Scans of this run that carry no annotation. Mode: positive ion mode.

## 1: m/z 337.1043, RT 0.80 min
142.0110 <24> 166.0497 <13>
168.8674 <21> 276.0851 <8>
293.1884 <26> 318.2251 <18>
334.3048 <19> 335.1314 <25>
335.2225 <17> 337.1043 <100>

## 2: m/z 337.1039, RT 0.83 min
79.8720 <8> 124.9661 <2>
205.1241 <9> 210.0247 <13>
223.1338 <14> 253.2656 <7>
313.7850 <9> 321.2718 <12>
334.3231 <6> 337.1047 <100>

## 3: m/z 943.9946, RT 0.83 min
365.2071 <25> 417.1605 <32>
435.8620 <42> 459.1734 <30>
573.0153 <44> 573.9257 <35>
602.5150 <27> 653.7031 <35>
658.6077 <24> 690.3694 <27>
690.5891 <31> 693.1753 <20>
759.2814 <29> 779.6868 <27>
794.5793 <5> 841.2966 <40>
911.3793 <20> 943.9963 <100>

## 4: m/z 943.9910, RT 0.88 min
105.9401 <5> 118.8744 <5>
156.9523 <15> 235.9938 <17>
316.8876 <6> 366.0742 <16>
411.9807 <3> 463.8632 <6>
602.2258 <7> 632.0934 <22>
699.7819 <13> 705.4322 <12>
744.0070 <19> 857.4147 <16>
943.9853 <100>

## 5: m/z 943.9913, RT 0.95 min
233.9990 <17> 278.2227 <34>
312.2184 <18> 365.1200 <13>
397.1740 <4> 399.1041 <33>
425.0272 <31> 425.0887 <37>
476.9961 <28> 579.2791 <25>
658.1436 <23> 664.3159 <17>
668.9615 <11> 669.8318 <13>
691.3170 <13> 721.7511 <34>
756.7997 <26> 765.8997 <24>
779.9822 <19> 794.2660 <32>
809.0869 <16> 831.9196 <24>
848.9931 <16> 870.7858 <37>
919.6428 <30> 926.7424 <41>
936.8033 <18> 943.9973 <100>

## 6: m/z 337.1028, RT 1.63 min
197.2316 <7> 228.9301 <10>
247.9443 <10> 251.9784 <8>
293.1719 <4> 297.1555 <11>
312.1657 <4> 335.2085 <7>
337.1039 <100>

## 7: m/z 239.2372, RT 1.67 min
129.0531 <79> 151.0988 <87>
161.1345 <71> 163.0820 <73>
163.1518 <100> 201.1756 <38>
215.0272 <100> 219.2122 <88>
237.1242 <83>

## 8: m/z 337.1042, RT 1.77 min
111.0124 <6> 158.1191 <7>
192.9640 <3> 197.0189 <4>
203.0569 <7> 211.0701 <3>
227.0935 <5> 255.1155 <7>
268.0357 <6> 276.8761 <7>
279.3323 <6> 281.2850 <3>
287.0289 <5> 291.1269 <7>
296.1061 <9> 299.8855 <5>
310.1149 <9> 313.2105 <7>
314.1376 <5> 315.1756 <5>
321.3110 <4> 337.1055 <100>

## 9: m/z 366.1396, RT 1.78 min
131.9335 <57> 243.1069 <45>
262.7151 <57> 279.1028 <37>
307.1568 <48> 322.6860 <35>
323.1116 <55> 323.2834 <43>
324.1571 <17> 330.2343 <36>
341.1797 <58> 361.4474 <42>
363.2812 <52> 363.7593 <48>
364.1958 <41> 366.1416 <100>

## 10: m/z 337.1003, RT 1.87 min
133.0124 <7> 163.1490 <5>
168.0150 <10> 168.1518 <7>
168.9890 <7> 225.2556 <10>
226.2126 <6> 242.8835 <5>
254.9217 <7> 268.9782 <5>
281.1682 <4> 293.1714 <9>
298.8696 <7> 298.9832 <5>
299.1828 <6> 300.2337 <5>
303.1307 <6> 303.7721 <6>
304.2476 <9> 310.1079 <6>
311.1919 <6> 314.1306 <6>
314.2104 <6> 325.1541 <5>
327.9812 <5> 331.2079 <6>
335.2335 <9> 337.1039 <100>

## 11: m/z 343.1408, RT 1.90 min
105.0323 <51> 163.0733 <100>
164.0834 <25> 233.0772 <27>
261.1111 <18> 300.9688 <11>
319.1526 <27> 322.7755 <21>
325.1937 <20>

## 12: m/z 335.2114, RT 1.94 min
109.0977 <70> 149.0455 <90>
220.0347 <66> 220.9036 <38>
243.8802 <72> 244.0636 <26>
258.8741 <46> 278.0464 <68>
286.1157 <54> 293.0760 <62>
293.1748 <50> 293.2805 <100>
333.1885 <60> 333.2685 <54>

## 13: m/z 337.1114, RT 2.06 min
83.9518 <9> 138.1409 <9>
159.9063 <6> 179.1000 <6>
186.1195 <4> 193.0858 <5>
211.1455 <5> 222.1095 <6>
225.1095 <5> 234.9956 <5>
241.0509 <5> 243.2375 <6>
265.0822 <6> 278.8804 <4>
289.9059 <6> 293.1854 <14>
297.1348 <5> 298.7495 <7>
303.1657 <5> 304.3000 <7>
305.3772 <5> 313.0559 <5>
317.2109 <5> 325.6535 <6>
331.8824 <8> 335.2120 <4>
335.2630 <5> 337.1068 <100>

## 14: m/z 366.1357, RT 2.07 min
142.0278 <16> 145.8555 <28>
204.0283 <25> 243.1040 <28>
249.0172 <20> 252.8732 <22>
284.0192 <24> 289.8687 <26>
299.1848 <22> 301.1302 <19>
310.3817 <21> 321.2115 <20>
324.1575 <13> 338.1738 <25>
339.1701 <27> 345.1934 <19>
348.1544 <16> 364.1014 <30>
366.1368 <100>

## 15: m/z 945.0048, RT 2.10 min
275.1272 <28> 388.8445 <40>
389.1586 <34> 453.1798 <26>
518.4194 <24> 629.4355 <50>
680.0853 <8> 681.2848 <5>
750.6958 <12> 761.0159 <50>
823.2049 <22> 925.4156 <22>
932.2579 <12> 942.6237 <39>
944.9907 <100>

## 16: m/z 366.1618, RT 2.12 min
141.9732 <100> 174.1615 <69>
189.1649 <98> 209.0309 <62>
223.0181 <12> 227.0668 <73>
254.0456 <60> 280.1815 <27>
285.1742 <35> 304.2444 <65>
306.1743 <79> 316.8495 <62>
318.0800 <65> 325.2263 <83>
337.1498 <33> 339.1042 <98>
342.1678 <79> 343.0078 <63>

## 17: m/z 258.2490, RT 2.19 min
123.1130 <68> 137.1252 <64>
162.1465 <49> 181.1595 <41>
215.1555 <54> 220.0970 <49>
221.1435 <50> 237.0320 <43>
239.1511 <51> 239.9582 <67>
256.1213 <37> 258.2474 <100>

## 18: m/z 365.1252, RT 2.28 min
90.0852 <46> 95.0852 <100>
125.9873 <82> 128.9580 <70>
214.9599 <74> 229.0596 <62>
241.0849 <82> 241.9448 <72>
264.9040 <90> 279.1696 <98>
285.2818 <92> 301.1420 <86>
319.1423 <46> 329.2696 <80>
329.3780 <34> 330.8606 <76>
331.2083 <70> 331.7700 <22>
332.2704 <16> 334.7967 <40>
363.2171 <48> 363.3157 <60>

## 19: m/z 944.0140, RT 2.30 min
156.8902 <62> 366.7226 <13>
372.9694 <78> 402.8422 <60>
501.1455 <13> 619.6367 <73>
634.8599 <44> 641.1289 <47>
677.3369 <69> 680.9106 <80>
690.8875 <13> 692.4735 <100>
695.9398 <96> 712.9655 <91>
720.4358 <67> 739.2278 <98>
787.4313 <58> 835.9769 <73>
885.9330 <73> 899.5394 <80>
925.9240 <27>

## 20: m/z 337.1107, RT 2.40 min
84.0210 <55> 134.9707 <84>
143.1542 <60> 153.9079 <76>
155.1797 <87> 163.9253 <97>
174.9607 <65> 198.9653 <73>
211.0470 <55> 225.2557 <65>
257.0489 <73> 262.9862 <47>
278.8269 <100> 280.0880 <65>
288.9339 <58> 289.1707 <71>
295.2027 <66> 299.2001 <60>
299.9131 <73> 300.8652 <60>
309.1764 <52> 309.2079 <79>
311.1881 <56> 321.2112 <90>
322.0500 <61> 328.3057 <81>
335.1698 <63> 335.2204 <65>

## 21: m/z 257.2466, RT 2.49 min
125.0953 <29> 150.1314 <23>
161.9312 <29> 175.1215 <9>
198.9290 <22> 214.9833 <22>
219.0647 <32> 219.2193 <25>
237.1914 <30> 237.2190 <11>
238.2532 <32> 239.1388 <18>
255.2265 <21> 257.2463 <100>

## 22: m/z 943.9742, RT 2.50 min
317.8954 <100> 337.0840 <52>
405.6637 <12> 460.1040 <100>
534.9082 <50> 539.9791 <87>
599.1249 <44> 602.8087 <94>
610.4609 <42> 898.2687 <60>
904.5851 <38> 928.7671 <23>

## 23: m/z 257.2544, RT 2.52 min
103.0786 <54> 122.1058 <16>
123.1174 <37> 134.0336 <30>
135.1211 <48> 139.1095 <42>
159.1395 <43> 160.1025 <66>
163.1389 <37> 165.9934 <51>
172.1395 <52> 177.1660 <61>
179.1505 <38> 181.1165 <48>
181.1540 <47> 193.0166 <39>
214.9190 <40> 218.9998 <38>
219.2100 <100> 220.2164 <49>
227.1536 <47> 229.2161 <62>
236.0799 <84> 237.2214 <42>
248.0819 <53> 255.0934 <42>
255.1220 <35> 255.2269 <46>

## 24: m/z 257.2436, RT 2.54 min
95.0812 <65> 98.9865 <87>
99.0498 <47> 103.0734 <66>
123.9358 <79> 125.0595 <84>
125.1019 <65> 128.9804 <69>
144.0772 <66> 149.1306 <68>
153.1630 <52> 163.1464 <55>
164.0782 <66> 167.1441 <89>
177.1658 <66> 179.1370 <61>
183.1174 <77> 187.1695 <81>
198.9568 <61> 219.1794 <52>
219.2086 <65> 220.2148 <52>
223.1337 <81> 225.8863 <76>
226.1826 <73> 237.2156 <55>
239.1447 <68> 239.2001 <100>

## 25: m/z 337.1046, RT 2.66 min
113.1341 <9> 125.0371 <8>
139.0169 <9> 140.8439 <7>
142.0939 <10> 151.0959 <11>
157.1219 <9> 188.0765 <10>
219.7659 <8> 226.9673 <9>
240.9793 <11> 253.0024 <8>
259.1205 <9> 274.9814 <9>
277.2137 <11> 279.0393 <7>
285.7318 <7> 292.9019 <8>
299.1584 <9> 300.0748 <10>
300.3334 <9> 314.1055 <7>
315.1081 <8> 321.2521 <8>
330.9613 <10> 335.0604 <9>
335.2222 <9> 337.1048 <100>

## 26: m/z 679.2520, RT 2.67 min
140.8487 <5> 221.0631 <38>
266.1553 <32> 277.0182 <20>
335.8274 <35> 337.1088 <45>
338.1109 <37> 341.7327 <28>
365.1390 <100> 365.1686 <28>
366.1277 <56> 442.0789 <28>
557.1086 <27> 562.5856 <42>
565.1046 <26> 569.9979 <27>
596.4083 <30> 663.4404 <36>

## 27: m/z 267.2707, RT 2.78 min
93.0678 <65> 111.1153 <87>
135.1166 <82> 139.0289 <100>
163.9382 <75> 175.1610 <85>
192.1577 <28> 195.0683 <72>
209.1086 <52> 226.0152 <17>
229.2222 <68> 234.1116 <73>
249.2684 <67> 265.7079 <23>

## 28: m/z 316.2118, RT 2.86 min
102.1018 <18> 105.0282 <21>
149.0613 <100> 215.0562 <13>
295.1003 <10> 297.1382 <7>
316.2071 <14>

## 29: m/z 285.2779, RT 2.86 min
133.0837 <31> 155.0484 <39>
188.1178 <11> 201.1867 <35>
207.1732 <40> 208.1512 <34>
209.1863 <35> 220.0202 <29>
224.0804 <8> 243.2343 <21>
244.9415 <19> 244.9913 <36>
250.1396 <26> 251.8740 <19>
263.0090 <32> 264.8974 <36>
269.2103 <26> 270.0469 <15>
282.9568 <12> 283.1463 <61>
285.2802 <100>

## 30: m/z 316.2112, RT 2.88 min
95.9215 <5> 102.0900 <26>
105.0331 <11> 123.1108 <7>
124.1177 <15> 145.0993 <8>
148.9558 <9> 149.0608 <70>
151.0644 <13> 158.8936 <11>
184.1750 <12> 195.0739 <12>
208.9474 <14> 218.2583 <12>
220.1088 <13> 255.1603 <13>
256.1213 <9> 258.8072 <11>
265.1534 <12> 267.1634 <11>
268.0685 <9> 280.8682 <8>
297.1348 <14> 299.1969 <7>
305.1790 <7> 314.2049 <11>
314.2649 <8> 316.2130 <100>

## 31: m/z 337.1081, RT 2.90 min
114.8790 <3> 124.9728 <6>
164.9181 <8> 172.0090 <1>
231.8937 <4> 251.3151 <10>
269.0306 <5> 293.8877 <6>
295.1139 <8> 314.9108 <7>
321.3254 <11> 323.2334 <6>
335.0369 <5> 335.1280 <7>
335.2277 <13> 335.4049 <4>
337.1063 <100>

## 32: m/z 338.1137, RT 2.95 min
76.9919 <21> 115.0284 <86>
191.8432 <56> 211.1744 <56>
247.7592 <75> 252.9744 <58>
254.9282 <54> 257.1607 <82>
262.8992 <53> 270.0371 <100>
271.2584 <90> 272.7224 <88>
275.2526 <61> 293.1785 <58>
295.2884 <46> 299.1520 <63>
299.9960 <84> 311.1886 <68>
317.1825 <75> 336.3206 <68>

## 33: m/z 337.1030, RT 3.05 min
79.0187 <6> 97.0299 <5>
123.1174 <4> 138.0496 <5>
152.1009 <4> 158.9688 <5>
160.9877 <5> 179.9666 <4>
182.0526 <4> 183.0314 <5>
188.9704 <4> 193.1355 <5>
204.0111 <4> 210.0738 <4>
216.9018 <4> 234.7423 <4>
239.2433 <4> 248.9542 <4>
279.2293 <4> 282.8362 <4>
296.8465 <4> 297.0866 <5>
298.1373 <3> 314.1624 <4>
321.7465 <4> 335.1868 <4>
335.2217 <5> 337.1049 <100>

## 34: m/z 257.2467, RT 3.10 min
105.0734 <39> 115.0732 <33>
119.9578 <38> 150.1362 <28>
157.1172 <29> 181.1513 <29>
196.9659 <33> 219.0351 <33>
219.2030 <26> 220.2002 <22>
223.0685 <23> 232.0331 <19>
237.2097 <41> 255.2307 <21>
257.2491 <100>

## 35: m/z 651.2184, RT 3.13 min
179.0600 <32> 278.9369 <49>
293.0661 <43> 320.1920 <28>
336.0251 <33> 337.1015 <100>
337.2302 <44> 338.1094 <58>
338.1409 <7> 347.1820 <41>
365.1428 <37> 394.2283 <43>
397.0986 <26> 483.0793 <35>
485.8962 <31> 488.7830 <23>
489.8792 <21> 492.8617 <33>
501.0344 <46> 567.3080 <36>
576.6473 <11> 632.0099 <24>

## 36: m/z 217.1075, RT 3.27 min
85.9992 <34> 174.9502 <76>
197.0105 <42> 198.0679 <86>
199.1366 <90> 202.1504 <28>
205.8231 <12> 214.1609 <92>
215.0969 <100>

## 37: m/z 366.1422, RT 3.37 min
81.9920 <7> 105.0307 <48>
126.9879 <10> 185.9702 <7>
235.0933 <20> 243.1046 <42>
300.8759 <38> 302.1893 <41>
303.1519 <43> 303.2004 <39>
305.7461 <39> 311.8281 <41>
320.0176 <38> 326.1890 <37>
329.9201 <43> 340.9393 <16>
341.2407 <26> 345.0826 <38>
364.2231 <28> 366.1368 <100>

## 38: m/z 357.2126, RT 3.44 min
105.0347 <33> 144.0605 <25>
158.8533 <20> 163.0702 <31>
207.1301 <43> 219.0410 <47>
242.0808 <38> 243.0697 <43>
244.9943 <29> 250.1422 <49>
250.1518 <43> 250.1600 <88>
251.1794 <17> 256.1657 <42>
261.0500 <24> 263.1638 <49>
280.9647 <14> 291.1881 <47>
298.2059 <31> 323.2083 <36>
341.2550 <34> 341.9282 <8>
355.2459 <23> 355.2755 <38>
357.2101 <100>

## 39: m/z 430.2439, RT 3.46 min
97.8788 <10> 115.0349 <17>
115.9525 <10> 126.0722 <9>
128.1073 <9> 134.9062 <10>
159.0632 <16> 165.0640 <10>
216.1248 <23> 217.1277 <8>
227.1988 <9> 232.8891 <9>
253.1930 <8> 262.1093 <8>
279.1697 <11> 299.9066 <9>
302.1477 <10> 315.1866 <7>
317.0657 <7> 327.9635 <10>
357.2222 <8> 383.2331 <8>
383.3734 <8> 401.6649 <10>
412.2971 <8> 425.9838 <8>
427.3364 <8> 430.2462 <100>

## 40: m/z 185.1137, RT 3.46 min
100.9307 <20> 101.0047 <5>
110.0375 <31> 114.0571 <33>
125.0263 <26> 127.0956 <35>
141.9579 <19> 145.1001 <20>
156.1334 <21> 159.9717 <28>
163.9433 <20> 183.1716 <9>
185.1174 <100>

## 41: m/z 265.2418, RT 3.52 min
75.9251 <81> 147.0840 <69>
182.1815 <63> 189.0334 <52>
221.1849 <74> 223.9076 <59>
245.1222 <61> 257.0522 <57>
262.9025 <26> 263.1198 <100>
263.1694 <67> 263.1995 <74>

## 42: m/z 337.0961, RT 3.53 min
153.8929 <80> 159.0690 <82>
169.0976 <100> 232.8673 <82>
277.1210 <69> 278.8865 <47>
283.9314 <87> 286.9747 <18>
295.0998 <60> 304.3098 <51>
331.2004 <58> 335.1312 <69>
335.2369 <56>

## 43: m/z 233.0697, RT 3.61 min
85.9588 <80> 153.0205 <100>
191.2429 <26> 192.9781 <91>
193.1192 <80> 217.0898 <59>

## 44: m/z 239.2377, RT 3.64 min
86.0159 <53> 102.8594 <64>
107.0845 <62> 109.0625 <96>
117.0933 <60> 126.0543 <58>
127.1651 <22> 131.9793 <40>
138.0076 <27> 163.0787 <65>
164.0809 <56> 166.0858 <64>
168.9995 <80> 179.0999 <73>
181.0447 <100> 183.0746 <73>
204.9504 <98> 205.1927 <49>
218.0320 <82> 221.1198 <42>
237.0995 <60> 237.1209 <49>
237.2190 <89>

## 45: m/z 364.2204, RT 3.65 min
160.0697 <54> 183.0205 <45>
189.8304 <57> 208.8523 <52>
233.0771 <42> 235.0686 <55>
241.8299 <46> 249.1079 <48>
253.2116 <35> 267.0915 <33>
271.7961 <39> 279.1061 <31>
291.1947 <54> 297.9447 <33>
298.1268 <39> 321.0291 <45>
322.8540 <34> 329.2836 <52>
339.0194 <43> 341.1409 <40>
342.1673 <42> 345.1005 <35>
346.2662 <100> 348.1650 <41>
353.6532 <48> 355.3245 <41>
361.7993 <36> 364.2225 <48>

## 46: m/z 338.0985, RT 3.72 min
98.8935 <10> 132.8428 <66>
164.9208 <66> 176.9648 <81>
197.1253 <82> 223.0537 <100>
253.9219 <55> 255.9207 <18>
281.3120 <42> 284.0057 <56>
285.2381 <84> 288.2782 <23>
291.1577 <35> 300.8724 <82>
328.3853 <55> 333.8105 <15>
336.2185 <65>

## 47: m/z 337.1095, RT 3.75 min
91.0530 <48> 141.1631 <70>
160.0798 <38> 228.0873 <100>
251.1256 <72> 255.8727 <78>
287.3594 <22> 305.0222 <94>
307.8618 <62> 313.0203 <62>
331.8022 <46>

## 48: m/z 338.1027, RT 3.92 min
82.9662 <22> 89.0604 <32>
96.8947 <18> 133.1732 <23>
134.9615 <29> 154.0957 <21>
169.1237 <31> 192.0638 <4>
210.7523 <20> 224.9392 <23>
227.2496 <9> 227.9733 <25>
241.1095 <23> 276.0522 <17>
278.0997 <27> 292.1365 <29>
293.1784 <30> 294.1436 <29>
296.0001 <27> 314.9991 <26>
319.2808 <25> 321.9572 <8>
323.9101 <22> 327.2212 <21>
336.1563 <53> 338.1050 <100>

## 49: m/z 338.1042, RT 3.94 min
107.9678 <28> 227.8593 <35>
244.0235 <5> 266.8740 <26>
273.0480 <35> 301.8814 <32>
311.7016 <17> 317.2039 <14>
319.8716 <14> 322.3147 <25>
322.9260 <33> 332.2088 <26>
338.1070 <100>

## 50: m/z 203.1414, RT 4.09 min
102.1017 <100> 160.9826 <55>
162.9939 <35> 169.9892 <53>
178.1155 <72> 178.9612 <90>
179.0092 <78> 201.0708 <67>
201.1244 <67> 201.1893 <58>

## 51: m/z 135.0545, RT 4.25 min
82.9791 <4> 95.9704 <28>
97.9951 <20> 113.9573 <23>
121.0876 <24> 133.0081 <14>
135.0538 <100>

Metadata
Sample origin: Homo sapiens
Instrument: maXis
Material: skin swab
Title: 3D molecular analysis of skin surface -man -Woman. MS/MS Data
MassIVE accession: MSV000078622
